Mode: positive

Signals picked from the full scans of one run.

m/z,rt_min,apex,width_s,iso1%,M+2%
141.061,2.31,1.0e1,6,-,-
102.093,2.31,6.1e0,7,-,-
171.153,2.31,4.1e0,5,-,-
368.149,2.31,3.0e0,4,-,-
143.962,2.32,1.0e1,4,-,-
446.259,2.33,4.1e0,3,-,-
215.139,2.35,1.6e1,3,-,-
162.023,2.35,9.1e0,4,-,-
112.016,2.36,6.1e0,2,-,-
179.051,2.37,2.2e1,7,-,-
117.935,2.41,1.1e1,4,-,-
110.018,2.41,1.0e1,4,-,-
143.963,2.41,7.1e0,4,-,-
171.028,2.41,7.1e0,4,-,-
162.024,2.42,7.1e0,3,-,-
250.092,2.42,5.1e0,4,-,-
305.127,2.43,3.8e1,5,-,-
130.967,2.43,3.5e1,8,-,-
111.983,2.43,8.0e0,5,-,-
129.102,2.43,6.1e0,4,-,-
323.096,2.43,3.0e0,3,-,-
328.190,2.44,1.0e1,4,-,-
169.051,2.44,3.8e1,4,-,-
186.959,2.44,2.1e1,6,-,-
151.042,2.44,6.1e0,3,-,-
112.959,2.45,8.1e0,6,-,-
116.068,2.46,3.0e0,3,-,-
114.981,2.47,1.1e1,5,-,-
128.955,2.48,3.9e1,26,-,-
417.244,2.48,2.2e1,2,-,-
111.020,2.48,1.7e1,30,-,-
169.976,2.48,9.5e0,7,-,-
100.512,2.48,6.1e0,4,-,-
143.958,2.48,6.1e0,6,-,-
310.168,2.48,5.1e0,3,-,-
158.003,2.49,1.5e1,5,-,-
171.154,2.49,4.1e0,4,-,-
360.080,2.50,3.0e0,4,-,-
286.183,2.50,3.6e1,4,-,-
143.118,2.50,6.1e0,3,-,-
453.182,2.50,4.1e0,4,-,-
140.956,2.51,3.0e0,4,-,-
169.019,2.52,3.0e0,4,-,-
103.056,2.55,3.3e1,3,-,-
452.174,2.55,3.0e1,7,-,-
155.001,2.55,1.0e1,3,-,-
322.217,2.55,9.1e0,5,-,-
276.157,2.55,7.1e0,4,-,-
117.932,2.55,5.1e0,5,-,-
114.972,2.57,1.2e1,5,-,-
137.060,2.59,3.6e1,3,-,-
373.190,2.59,1.4e1,4,-,-
117.939,2.60,8.9e0,7,-,-
102.095,2.61,1.2e1,5,-,-
111.982,2.61,9.9e0,4,-,-
130.006,2.61,7.1e0,3,-,-
405.182,2.61,5.1e0,7,-,-
159.961,2.62,8.1e0,4,-,-
504.267,2.62,3.7e0,5,-,-
361.210,2.63,7.1e0,3,-,-
241.888,2.63,4.1e0,4,-,-
155.034,2.64,3.1e1,3,-,-
412.038,2.64,1.3e1,3,-,-
170.050,2.65,6.1e0,4,-,-
307.078,2.65,3.0e0,6,-,-
449.158,2.66,3.0e0,4,-,-
186.957,2.67,2.6e1,16,-,-
477.228,2.67,3.0e0,4,-,-
433.204,2.68,1.7e1,3,-,-
143.961,2.68,7.1e0,5,-,-
163.945,2.68,3.0e0,4,-,-
580.234,2.68,3.0e0,3,-,-
242.103,2.70,2.6e1,3,-,-
149.029,2.70,4.1e0,6,-,-
128.953,2.71,3.5e1,9,-,-
111.020,2.72,1.5e1,3,-,-
304.190,2.72,1.3e1,3,-,-
156.969,2.72,1.0e1,3,-,-
243.048,2.72,4.1e0,5,-,-
116.078,2.72,3.0e0,4,-,-
112.956,2.73,8.0e0,4,-,-
291.095,2.73,3.0e0,4,-,-
130.008,2.74,5.1e0,4,-,-
279.138,2.74,3.5e1,3,-,-
158.007,2.74,1.8e1,8,-,-
142.972,2.74,6.1e0,5,-,-
154.999,2.76,8.1e0,3,-,-
169.972,2.76,6.1e0,3,-,-
103.039,2.78,9.1e0,2,-,-
201.010,2.78,8.1e0,3,-,-
143.119,2.79,1.5e1,3,-,-
158.086,2.79,9.2e0,7,-,-
102.088,2.79,6.1e0,6,-,-
236.940,2.79,5.1e0,3,-,-
488.262,2.79,5.1e0,3,-,-
516.236,2.80,2.2e1,4,-,-
459.150,2.80,3.0e0,4,-,-
117.934,2.80,8.1e0,4,-,-
120.079,2.80,6.9e0,4,-,-
143.961,2.80,6.1e0,4,-,-
115.968,2.82,1.3e1,3,-,-
169.981,2.82,1.1e1,4,-,-
138.062,2.82,8.1e0,3,-,-
158.003,2.83,1.3e1,4,-,-
117.962,2.83,5.1e0,5,-,-
187.961,2.84,3.0e0,4,-,-
159.032,2.85,3.0e1,3,-,-
112.965,2.85,7.1e0,4,-,-
816.431,2.86,7.1e0,5,-,-
179.062,2.86,4.1e0,7,-,-
370.008,2.86,1.3e1,3,-,-
156.964,2.86,9.1e0,7,-,-
139.035,2.86,8.1e0,4,-,-
445.228,2.86,5.1e0,3,-,-
189.127,2.88,2.7e1,3,-,-
157.089,2.88,7.1e0,3,-,-
114.968,2.90,1.2e1,4,-,-
115.967,2.90,1.1e1,5,-,-
303.880,2.90,5.1e0,3,-,-
112.956,2.91,7.1e0,5,-,-
541.264,2.92,4.1e0,5,-,-
395.206,2.92,3.0e0,4,-,-
229.159,2.93,2.2e1,10,-,-
261.149,2.93,9.1e0,4,-,-
100.511,2.93,7.1e0,3,-,-
137.985,2.93,3.0e0,3,-,-
128.953,2.94,3.6e1,7,-,-
102.096,2.95,4.1e0,6,-,-
115.971,2.97,8.1e0,4,-,-
116.073,2.97,7.1e0,6,-,-
112.018,2.97,8.1e0,5,-,-
226.140,2.97,4.1e0,4,-,-
114.974,2.99,1.0e1,3,-,-
147.075,3.01,3.0e0,4,-,-
186.960,3.02,2.7e1,19,-,-
146.062,3.02,1.1e1,3,-,-
405.190,3.02,4.2e0,5,-,-
137.964,3.02,3.0e0,4,-,-
154.986,3.03,1.5e1,2,-,-
116.069,3.03,9.1e0,2,-,-
139.992,3.03,4.1e0,5,-,-
758.173,3.03,3.0e0,6,-,-
131.068,3.05,9.4e0,4,-,-
140.963,3.08,3.0e0,5,-,-
139.976,3.10,8.1e0,4,-,-
389.226,3.11,8.1e0,4,-,-
111.520,3.11,5.1e0,4,-,-
145.935,3.12,1.4e1,7,-,-
430.252,3.12,4.1e0,2,-,-
318.176,3.13,1.1e1,4,-,-
100.509,3.13,9.1e0,5,-,-
116.074,3.13,8.1e0,3,-,-
128.956,3.14,3.5e1,15,-,-
117.934,3.14,7.1e0,4,-,-
700.158,3.15,1.5e1,3,-,-
139.989,3.16,7.1e0,4,-,-
130.064,3.17,1.2e1,2,-,-
171.996,3.19,1.0e1,3,-,-
112.959,3.19,8.1e0,6,-,-
401.255,3.20,3.0e0,5,-,-
111.978,3.21,9.1e0,6,-,-
140.049,3.22,1.8e1,3,-,-
484.039,3.22,1.7e1,2,-,-
149.948,3.22,5.2e0,6,-,-
365.159,3.22,3.0e0,5,-,-
113.064,3.23,1.8e1,3,-,-
130.060,3.23,6.1e0,3,-,-
166.087,3.24,1.3e1,3,-,-
743.206,3.24,1.1e1,4,-,-
100.508,3.27,9.1e0,3,-,-
342.214,3.28,2.4e1,3,-,-
102.092,3.28,1.1e1,5,-,-
155.003,3.29,9.1e0,5,-,-
115.968,3.30,1.1e1,7,-,-
186.961,3.31,3.0e1,3,-,-
171.069,3.32,1.6e1,2,-,-
449.096,3.33,9.1e0,2,-,-
518.241,3.33,3.0e0,7,-,-
222.123,3.36,8.1e0,5,-,-
112.967,3.39,8.1e0,11,-,-
389.247,3.40,2.4e1,3,-,-
102.011,3.40,6.1e0,5,-,-
143.962,3.41,8.1e0,6,-,-
199.992,3.42,5.1e0,4,-,-
140.952,3.42,4.1e0,5,-,-
341.144,3.43,1.7e1,3,-,-
110.022,3.46,1.1e1,5,-,-
100.510,3.46,9.1e0,9,-,-
169.980,3.46,7.1e0,3,-,-
544.282,3.46,5.1e0,6,-,-
141.963,3.47,3.8e1,7,-,-
111.021,3.47,2.6e1,51,-,-
171.998,3.47,1.1e1,5,-,-
505.261,3.48,6.1e0,5,-,-
159.972,3.49,1.4e1,6,-,-
431.247,3.51,5.1e0,7,-,-
130.010,3.52,7.4e0,4,-,-
457.123,3.55,2.7e1,5,-,-
126.963,3.55,6.3e0,5,-,-
158.001,3.57,1.3e1,4,-,-
145.930,3.57,1.2e1,4,-,-
263.146,3.57,7.4e0,6,-,-
110.018,3.59,9.1e0,8,-,-
681.088,3.60,2.4e1,3,-,-
614.147,3.60,1.9e1,4,-,-
693.087,3.62,3.6e1,5,-,-
169.974,3.62,6.4e0,4,-,-
439.200,3.62,1.6e1,6,-,-
437.179,3.63,3.2e1,3,-,-
171.995,3.64,9.0e0,8,-,-
727.213,3.65,3.5e1,3,-,-
112.018,3.65,1.4e1,5,-,-
187.957,3.66,4.1e0,5,-,-
382.246,3.67,1.2e1,2,-,-
130.010,3.68,4.1e0,3,-,-
565.138,3.71,9.1e0,6,-,-
111.966,3.71,4.1e0,5,-,-
186.962,3.73,3.2e1,6,-,-
158.008,3.73,1.4e1,4,-,-
112.016,3.73,1.3e1,10,-,-
438.209,3.73,8.1e0,3,-,-
159.967,3.74,7.1e0,6,-,-
667.850,3.74,1.9e1,3,-,-
158.002,3.74,1.7e1,6,-,-
100.507,3.75,6.1e0,6,-,-
115.966,3.77,1.4e1,7,-,-
143.960,3.77,7.6e0,4,-,-
451.133,3.78,2.2e1,3,-,-
744.226,3.78,9.1e0,2,-,-
667.092,3.78,8.1e0,4,-,-
682.084,3.79,1.1e1,4,-,-
680.067,3.80,3.7e1,5,-,-
579.136,3.80,3.6e1,4,-,-
607.616,3.80,2.2e1,3,-,-
635.063,3.80,2.4e1,5,-,-
608.620,3.80,1.8e1,3,-,-
1216.254,3.80,1.7e1,2,-,-
443.109,3.82,4.1e0,5,-,-
111.021,3.83,3.0e1,21,-,-
582.795,3.84,1.4e1,6,-,-
102.092,3.84,9.1e0,5,-,-
607.603,3.85,2.8e1,2,-,-
609.111,3.86,1.8e1,5,-,-
579.147,3.86,3.8e1,3,-,-
407.174,3.86,1.8e1,4,-,-
601.126,3.86,1.8e1,3,-,-
600.110,3.87,2.6e1,2,-,-
422.156,3.87,2.0e1,4,-,-
473.242,3.87,9.8e0,6,-,-
569.187,3.89,2.4e1,3,-,-
566.967,3.89,2.2e1,3,-,-
850.160,3.89,1.6e1,2,-,-
171.115,3.89,7.2e0,3,-,-
147.045,3.91,5.1e0,5,-,-
627.162,3.92,2.4e1,4,-,-
100.509,3.92,6.1e0,10,-,-
667.086,3.92,3.4e1,4,-,-
545.049,3.92,3.2e1,3,-,-
333.046,3.92,2.4e1,3,-,-
154.998,3.92,6.1e0,4,-,-
659.156,3.92,6.1e0,3,-,-
451.130,3.93,1.1e1,2,-,-
1272.171,3.93,7.1e0,3,-,-
153.129,3.94,8.1e0,3,-,-
186.957,3.96,2.2e1,10,-,-
727.215,3.97,3.4e1,3,-,-
461.263,3.97,1.2e1,4,-,-
641.772,3.97,6.1e0,3,-,-
171.997,3.98,1.2e1,8,-,-
422.156,3.98,2.3e1,4,-,-
552.305,3.98,1.6e1,3,-,-
202.956,3.98,3.0e0,3,-,-
597.175,3.99,2.2e1,3,-,-
193.166,4.00,4.1e0,4,-,-
186.961,4.01,3.0e1,14,-,-
100.512,4.01,1.0e1,5,-,-
128.951,4.02,3.0e1,5,-,-
111.019,4.02,2.7e1,9,-,-
158.006,4.02,1.5e1,18,-,-
142.965,4.02,1.2e1,3,-,-
394.216,4.02,6.1e0,5,-,-
111.985,4.03,1.5e1,12,-,-
114.971,4.04,1.4e1,4,-,-
561.050,4.04,1.0e1,3,-,-
1151.287,4.05,1.1e1,2,-,-
618.075,4.06,2.6e1,4,-,-
958.148,4.06,2.3e1,4,-,-
131.971,4.07,3.0e0,4,-,-
481.997,4.09,1.9e1,3,-,-
433.007,4.09,6.1e0,3,-,-
112.961,4.09,5.1e0,6,-,-
184.989,4.11,7.1e0,4,-,-
186.966,4.12,2.3e1,5,-,-
112.961,4.12,5.1e0,6,-,-
100.508,4.13,9.1e0,5,-,-
589.264,4.14,1.7e1,3,-,-
592.276,4.14,9.1e0,5,-,-
159.966,4.14,7.1e0,4,-,-
567.484,4.15,2.2e1,4,-,-
593.612,4.15,1.9e1,3,-,-
310.047,4.15,1.7e1,4,-,-
302.041,4.15,5.1e0,4,-,-
1151.311,4.16,2.6e1,3,-,-
111.024,4.16,2.3e1,7,-,-
956.136,4.16,1.4e1,4,-,-
1187.221,4.16,1.3e1,3,-,-
110.016,4.17,9.1e0,11,-,-
102.092,4.17,7.1e0,4,-,-
332.154,4.17,6.1e0,5,-,-
181.055,4.19,3.6e1,2,-,-
426.245,4.19,5.1e0,4,-,-
128.956,4.20,3.3e1,3,-,-
102.013,4.20,8.1e0,3,-,-
115.968,4.21,1.1e1,7,-,-
177.061,4.21,1.9e1,5,-,-
171.998,4.21,9.9e0,6,-,-
186.960,4.22,2.7e1,4,-,-
339.082,4.24,3.3e1,5,-,-
156.979,4.25,6.9e0,5,-,-
633.128,4.27,4.0e1,3,-,-
1189.334,4.27,3.8e1,3,-,-
435.116,4.27,1.9e1,4,-,-
945.165,4.27,1.6e1,4,-,-
614.150,4.28,1.4e1,4,-,-
601.266,4.28,1.2e1,4,-,-
325.051,4.29,2.2e1,5,-,-
533.175,4.29,8.1e0,4,-,-
552.317,4.30,3.0e1,2,-,-
648.586,4.30,2.3e1,3,-,-
622.103,4.31,5.1e0,4,-,-
171.999,4.33,7.1e0,6,-,-
141.963,4.33,3.9e1,14,-,-
169.977,4.33,1.3e1,4,-,-
117.944,4.33,9.1e0,5,-,-
100.506,4.33,8.1e0,5,-,-
111.023,4.34,2.6e1,4,-,-
100.511,4.34,1.1e1,5,-,-
156.965,4.34,5.1e0,5,-,-
186.960,4.36,3.8e1,17,-,-
112.017,4.36,1.9e1,7,-,-
337.065,4.38,3.5e1,3,-,-
105.037,4.38,2.1e1,4,-,-
798.123,4.38,9.1e0,3,-,-
759.744,4.39,2.8e1,4,-,-
852.114,4.39,7.1e0,3,-,-
772.222,4.39,2.9e1,2,-,-
1381.374,4.40,4.0e1,3,38,-
771.207,4.40,3.7e1,5,-,-
145.935,4.40,1.3e1,6,-,-
177.059,4.40,1.1e1,2,-,-
819.193,4.41,3.8e1,4,-,-
627.000,4.41,2.3e1,4,-,-
791.199,4.41,2.3e1,5,-,-
624.840,4.41,1.7e1,5,-,-
115.965,4.41,1.3e1,4,-,-
123.082,4.41,6.1e0,2,-,-
647.167,4.42,3.1e1,3,-,-
663.144,4.42,2.8e1,4,-,-
676.083,4.42,1.1e1,5,-,-
791.903,4.42,9.1e0,4,-,-
302.216,4.44,1.0e1,5,-,-
197.117,4.45,6.1e0,4,-,-
114.968,4.45,6.1e0,9,-,-
621.210,4.45,5.1e0,3,-,-
158.008,4.46,1.3e1,3,-,-
577.147,4.47,1.9e1,5,-,-
110.017,4.47,1.2e1,8,-,-
158.001,4.51,1.4e1,2,-,-
686.158,4.52,1.6e1,3,-,-
597.161,4.52,1.5e1,4,-,-
100.513,4.52,8.1e0,4,-,-
117.962,4.52,6.1e0,3,-,-
756.360,4.53,6.1e0,4,-,-
110.021,4.57,1.3e1,12,-,-
100.506,4.57,9.1e0,5,-,-
772.034,4.58,1.3e1,3,-,-
755.208,4.58,8.1e0,5,-,-
522.301,4.58,4.1e0,5,-,-
316.227,4.59,2.6e1,4,-,-
114.974,4.59,9.1e0,5,-,-
461.771,4.60,3.9e1,2,-,-
143.963,4.60,8.2e0,2,-,-
356.232,4.61,1.6e1,4,-,-
233.082,4.63,2.5e1,3,-,-
112.018,4.63,1.6e1,12,-,-
359.150,4.64,3.5e1,4,-,-
324.128,4.64,2.1e1,4,-,-
544.106,4.64,1.9e1,4,-,-
100.510,4.64,1.0e1,11,-,-
193.089,4.64,7.1e0,3,-,-
543.183,4.65,3.7e1,3,-,-
342.143,4.65,2.5e1,3,-,-
594.169,4.65,2.5e1,4,-,-
671.167,4.65,1.4e1,4,-,-
625.179,4.66,2.8e1,5,-,-
137.065,4.66,2.4e1,4,-,-
142.965,4.66,7.1e0,8,-,-
668.170,4.66,4.2e0,3,-,-
895.120,4.67,9.1e0,3,-,-
375.007,4.68,2.8e1,3,-,-
